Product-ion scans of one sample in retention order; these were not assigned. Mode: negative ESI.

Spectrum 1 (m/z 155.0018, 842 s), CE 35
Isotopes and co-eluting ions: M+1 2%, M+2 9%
strong (>30%): 59.0136

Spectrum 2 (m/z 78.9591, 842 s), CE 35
strong (>30%): 78.9588
weak (<5%): 42.0550 44.4560 45.9212 50.6436 50.7276 53.3034 59.0137 60.0170 60.8879 61.0179 62.9639 70.3743 75.5463 75.7433

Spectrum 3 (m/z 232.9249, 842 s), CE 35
strong (>30%): 59.0136
weak (<5%): 154.9470

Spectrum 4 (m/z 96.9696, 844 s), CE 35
strong (>30%): 78.9588
medium (5-30%): 96.9693

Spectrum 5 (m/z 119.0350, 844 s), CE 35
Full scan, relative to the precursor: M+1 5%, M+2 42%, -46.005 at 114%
strong (>30%): 59.0136

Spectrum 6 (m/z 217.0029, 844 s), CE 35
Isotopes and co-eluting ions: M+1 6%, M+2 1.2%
strong (>30%): 59.0136
medium (5-30%): 78.9588 96.9694 174.9922

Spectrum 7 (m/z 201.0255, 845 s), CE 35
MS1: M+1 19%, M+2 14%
strong (>30%): 59.0136

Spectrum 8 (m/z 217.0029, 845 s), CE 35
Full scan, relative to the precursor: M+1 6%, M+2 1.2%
strong (>30%): 59.0136 60.0169
medium (5-30%): 175.9955
weak (<5%): 76.9581 114.9572

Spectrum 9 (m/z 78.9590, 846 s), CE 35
strong (>30%): 78.9588
weak (<5%): 50.7278 54.4863 57.7943 61.0179 62.6413 62.9640 75.3627

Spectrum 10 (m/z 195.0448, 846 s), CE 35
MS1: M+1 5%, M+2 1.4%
strong (>30%): 78.9588 88.0148 88.0480 89.0210 96.9693 112.0147 113.0210 114.0273
medium (5-30%): 42.0093 59.0136 59.0469 60.0531 61.0594 68.9955 87.0417 89.0544 90.0274
weak (<5%): 57.8984 65.8913 68.0249 69.0311 112.9854 124.8813 181.1013 195.0441

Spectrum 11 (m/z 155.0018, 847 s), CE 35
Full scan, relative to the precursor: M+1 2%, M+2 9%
strong (>30%): 59.0136

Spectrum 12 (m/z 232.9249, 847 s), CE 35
strong (>30%): 59.0136
weak (<5%): 154.9471

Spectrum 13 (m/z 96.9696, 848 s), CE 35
strong (>30%): 78.9588
medium (5-30%): 96.9693

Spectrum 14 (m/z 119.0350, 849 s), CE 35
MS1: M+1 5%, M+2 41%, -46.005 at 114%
strong (>30%): 59.0136

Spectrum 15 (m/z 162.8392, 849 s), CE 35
strong (>30%): 58.8887 58.9478 84.0045 118.9923

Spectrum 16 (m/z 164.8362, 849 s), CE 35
strong (>30%): 74.9905 121.0293 149.0089
medium (5-30%): 78.9589 91.0220 92.0267 96.9694 135.1559

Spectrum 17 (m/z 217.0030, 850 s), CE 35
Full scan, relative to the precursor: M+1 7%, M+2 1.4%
strong (>30%): 59.0136
medium (5-30%): 96.9694 174.9923
weak (<5%): 78.9588

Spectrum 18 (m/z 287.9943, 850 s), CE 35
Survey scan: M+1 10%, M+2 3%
strong (>30%): 59.0136
weak (<5%): 125.9407 143.9517 203.9725

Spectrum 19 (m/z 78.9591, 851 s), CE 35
strong (>30%): 78.9588
weak (<5%): 42.7531 43.1490 44.2879 47.6524 50.7273 51.0886 57.0025 59.0136 61.0179 62.9638 70.7322 76.5189

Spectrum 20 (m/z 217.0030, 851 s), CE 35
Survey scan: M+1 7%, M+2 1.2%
strong (>30%): 59.0136 60.0169
medium (5-30%): 175.9955
weak (<5%): 51.0625 76.9838 98.0987 99.0164 138.0765 199.2258 213.9263

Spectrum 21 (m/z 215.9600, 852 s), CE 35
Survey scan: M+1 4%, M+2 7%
strong (>30%): 59.0136
medium (5-30%): 62.9797 92.9746 136.1827 139.8726 157.0061 171.9703

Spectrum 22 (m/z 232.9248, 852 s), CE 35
strong (>30%): 59.0136
weak (<5%): 154.9471

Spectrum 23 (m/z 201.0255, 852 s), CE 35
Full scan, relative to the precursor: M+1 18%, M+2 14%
strong (>30%): 59.0136

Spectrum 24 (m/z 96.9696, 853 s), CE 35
strong (>30%): 78.9588
medium (5-30%): 96.9694

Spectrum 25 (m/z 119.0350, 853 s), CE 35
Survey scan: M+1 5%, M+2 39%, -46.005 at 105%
strong (>30%): 59.0136

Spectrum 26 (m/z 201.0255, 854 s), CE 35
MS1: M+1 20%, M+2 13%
strong (>30%): 59.0136
medium (5-30%): 60.0169
weak (<5%): 63.0292 88.0369 99.9256 117.9161 131.8596 190.1645

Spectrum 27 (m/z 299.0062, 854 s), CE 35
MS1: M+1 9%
strong (>30%): 59.0136 78.9588 217.0025
medium (5-30%): 96.9693 174.9923
weak (<5%): 61.0236 177.0955

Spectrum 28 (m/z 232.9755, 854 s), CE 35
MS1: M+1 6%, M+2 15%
strong (>30%): 59.0136
weak (<5%): 154.9470

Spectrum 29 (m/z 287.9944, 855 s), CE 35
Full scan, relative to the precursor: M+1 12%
strong (>30%): 59.0136
weak (<5%): 143.9517 203.9727

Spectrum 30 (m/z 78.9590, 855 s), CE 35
strong (>30%): 78.9588
weak (<5%): 43.2313 45.9819 45.9961 50.3289 50.7282 59.0136 59.0190 60.0169 61.0178 61.2619 62.9639 72.7965 72.9034 76.3844

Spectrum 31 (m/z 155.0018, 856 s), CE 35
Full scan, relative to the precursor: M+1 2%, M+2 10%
strong (>30%): 59.0135

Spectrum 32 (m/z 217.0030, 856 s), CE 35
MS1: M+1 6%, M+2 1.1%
strong (>30%): 59.0136 60.0169
medium (5-30%): 175.9951
weak (<5%): 56.0183 58.0636 82.9746

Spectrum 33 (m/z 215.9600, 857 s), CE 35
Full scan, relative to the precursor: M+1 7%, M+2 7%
strong (>30%): 59.0136
medium (5-30%): 78.9587 98.0474 170.0001

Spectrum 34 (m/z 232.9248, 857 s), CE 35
strong (>30%): 59.0136
weak (<5%): 154.9471

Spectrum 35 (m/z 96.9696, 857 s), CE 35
strong (>30%): 78.9588
medium (5-30%): 96.9693

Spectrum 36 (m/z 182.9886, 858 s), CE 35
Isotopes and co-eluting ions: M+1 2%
strong (>30%): 68.9955 112.9853

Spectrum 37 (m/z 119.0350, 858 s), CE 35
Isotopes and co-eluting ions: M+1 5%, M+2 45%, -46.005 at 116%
strong (>30%): 59.0136

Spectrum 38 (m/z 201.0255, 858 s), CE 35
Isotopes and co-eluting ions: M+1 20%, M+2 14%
strong (>30%): 59.0136

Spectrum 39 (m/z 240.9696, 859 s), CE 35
strong (>30%): 59.0135
medium (5-30%): 78.9588
weak (<5%): 63.0506 117.1440 133.0927 134.0923 162.8929 163.1337 197.0046 216.0567

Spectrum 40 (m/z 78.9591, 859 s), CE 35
strong (>30%): 78.9588
weak (<5%): 41.5307 48.4673 50.7275 53.4920 60.0169 61.0177 62.9640

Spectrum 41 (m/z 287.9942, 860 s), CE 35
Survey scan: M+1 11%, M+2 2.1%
strong (>30%): 59.0136
weak (<5%): 78.9591 143.9517 203.9722 227.9728

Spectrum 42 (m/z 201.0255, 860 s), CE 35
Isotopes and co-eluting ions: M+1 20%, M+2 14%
strong (>30%): 59.0136
medium (5-30%): 60.0169 99.9255
weak (<5%): 41.9982 46.9214 61.9882 139.1630 154.9356

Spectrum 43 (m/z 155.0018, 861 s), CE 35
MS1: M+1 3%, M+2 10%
strong (>30%): 59.0136

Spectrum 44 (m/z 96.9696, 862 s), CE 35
strong (>30%): 78.9588
medium (5-30%): 96.9693

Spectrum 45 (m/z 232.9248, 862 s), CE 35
strong (>30%): 59.0136
weak (<5%): 154.9470

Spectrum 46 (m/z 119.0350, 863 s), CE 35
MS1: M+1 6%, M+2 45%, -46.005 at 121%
strong (>30%): 59.0136

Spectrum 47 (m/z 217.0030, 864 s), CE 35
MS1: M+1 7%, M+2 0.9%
strong (>30%): 59.0136 60.0169
medium (5-30%): 175.9955
weak (<5%): 81.0281 124.0711 154.9760 174.9919

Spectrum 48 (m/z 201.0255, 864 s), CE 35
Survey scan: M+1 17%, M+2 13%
strong (>30%): 59.0136

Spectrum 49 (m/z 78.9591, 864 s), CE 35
strong (>30%): 78.9588
weak (<5%): 44.6438 47.7075 50.7277 54.8597 60.0170 62.9639 69.4025

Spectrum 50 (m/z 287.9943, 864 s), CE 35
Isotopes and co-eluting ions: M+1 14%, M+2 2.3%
strong (>30%): 59.0136
weak (<5%): 143.9516 203.9726

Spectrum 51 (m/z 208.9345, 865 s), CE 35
strong (>30%): 68.9955 78.9588 112.9853
medium (5-30%): 44.9979 59.0136 112.9189
weak (<5%): 82.0305

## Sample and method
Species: Homo sapiens
Acquired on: Thermo Orbitrap Fusion Lumos Tribrid
Preparation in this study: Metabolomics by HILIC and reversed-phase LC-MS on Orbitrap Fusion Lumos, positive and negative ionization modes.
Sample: material: CAR-T cells; health: leukemia, short-term responder to CD19 CAR T therapy; treatment: untreated control; method: HILIC negative mode
Data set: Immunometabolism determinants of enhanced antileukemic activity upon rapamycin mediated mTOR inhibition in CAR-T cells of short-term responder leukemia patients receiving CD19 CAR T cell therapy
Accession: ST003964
